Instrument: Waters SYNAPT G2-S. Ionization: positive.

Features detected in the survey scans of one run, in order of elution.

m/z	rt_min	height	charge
193.9172	3.68	2.3e2	-
391.2817	3.68	2.2e2	-
259.9621	3.68	2.0e2	-
280.8693	3.68	1.8e2	-
112.0526	3.68	1.6e2	-
195.9303	3.72	3.6e2	-
309.9340	3.72	2.8e2	-
293.1069	3.72	2.7e2	-
156.9832	3.72	1.9e2	-
125.9854	3.72	1.6e2	-
233.0776	3.76	4.8e2	-
123.9652	3.76	2.4e2	-
134.9423	3.76	2.4e2	-
253.8563	3.76	2.0e2	-
193.0852	3.76	1.6e2	-
179.1256	3.80	2.8e2	-
189.9252	3.80	2.6e2	-
121.0395	3.80	2.1e2	-
295.8350	3.80	1.6e2	-
277.1255	3.83	4.6e2	-
184.9245	3.83	3.8e2	-
121.9711	3.83	3.2e2	-
213.9410	3.83	1.6e2	-
303.8842	3.87	4.1e2	-
231.8982	3.87	4.0e2	-
128.9726	3.87	4.0e2	-
167.9761	3.87	3.0e2	-
186.9664	3.87	2.9e2	-
162.9999	3.87	2.8e2	-
242.8861	3.87	2.2e2	-
90.9031	3.87	1.7e2	-
118.9432	3.87	1.5e2	-
254.8633	3.87	1.4e2	-
139.0504	3.90	3.2e2	-
219.9374	3.90	2.9e2	-
248.8620	3.90	2.8e2	-
247.8633	3.90	2.4e2	-
185.8920	3.90	1.7e2	-
155.1540	3.90	1.3e2	-
234.9456	3.94	4.4e2	-
257.8540	3.94	2.5e2	-
188.9244	3.94	2.2e2	-
144.9628	3.94	2.1e2	-
150.0258	3.94	1.7e2	-
247.9428	3.97	8.0e2	-
149.9765	3.97	2.8e2	-
259.1147	3.97	2.7e2	-
183.9204	3.97	2.5e2	-
131.0828	3.97	2.4e2	-
297.0858	3.97	2.1e2	-
259.8905	4.00	4.3e2	-
244.8661	4.00	3.3e2	-
154.9320	4.00	2.6e2	-
146.9741	4.00	2.4e2	-
203.0513	4.00	2.3e2	-
277.9028	4.00	2.1e2	-
273.8646	4.00	2.1e2	-
95.9725	4.00	2.0e2	-
141.1098	4.00	1.9e2	-
210.9332	4.04	3.9e2	-
181.9247	4.04	3.5e2	-
235.8702	4.04	2.7e2	-
223.9067	4.04	2.5e2	-
253.8796	4.04	2.5e2	-
70.9577	4.04	2.3e2	-
194.9335	4.04	1.8e2	-
182.9865	4.08	3.9e2	-
267.9518	4.08	2.9e2	-
172.9774	4.08	2.7e2	-
313.9056	4.08	2.4e2	-
114.9573	4.08	2.2e2	-
247.8925	4.08	2.0e2	-
414.2707	4.08	1.8e2	-
187.0938	4.08	1.6e2	-
157.0834	4.12	9.0e2	-
107.9504	4.12	7.0e2	-
178.1325	4.12	2.5e2	-
213.9686	4.12	2.2e2	-
223.0932	4.12	1.8e2	-
193.1309	4.12	1.7e2	-
232.9427	4.12	1.3e2	-
277.1035	4.15	6.6e2	-
185.9251	4.15	5.8e2	-
239.1484	4.15	4.9e2	-
186.0084	4.15	2.7e2	-
282.8838	4.15	2.6e2	-
174.9533	4.15	1.4e2	-
257.9658	4.19	5.0e2	-
121.9710	4.19	4.4e2	-
171.9778	4.19	2.0e2	-
234.9125	4.19	1.8e2	-
212.9639	4.22	3.4e2	-
214.9198	4.22	2.7e2	-
138.9717	4.22	2.6e2	-
277.8577	4.22	2.0e2	-
321.1507	4.26	8.9e2	-
194.9540	4.26	3.5e2	-
299.9077	4.26	3.1e2	-
140.9830	4.26	2.8e2	-
309.2005	4.26	2.7e2	-
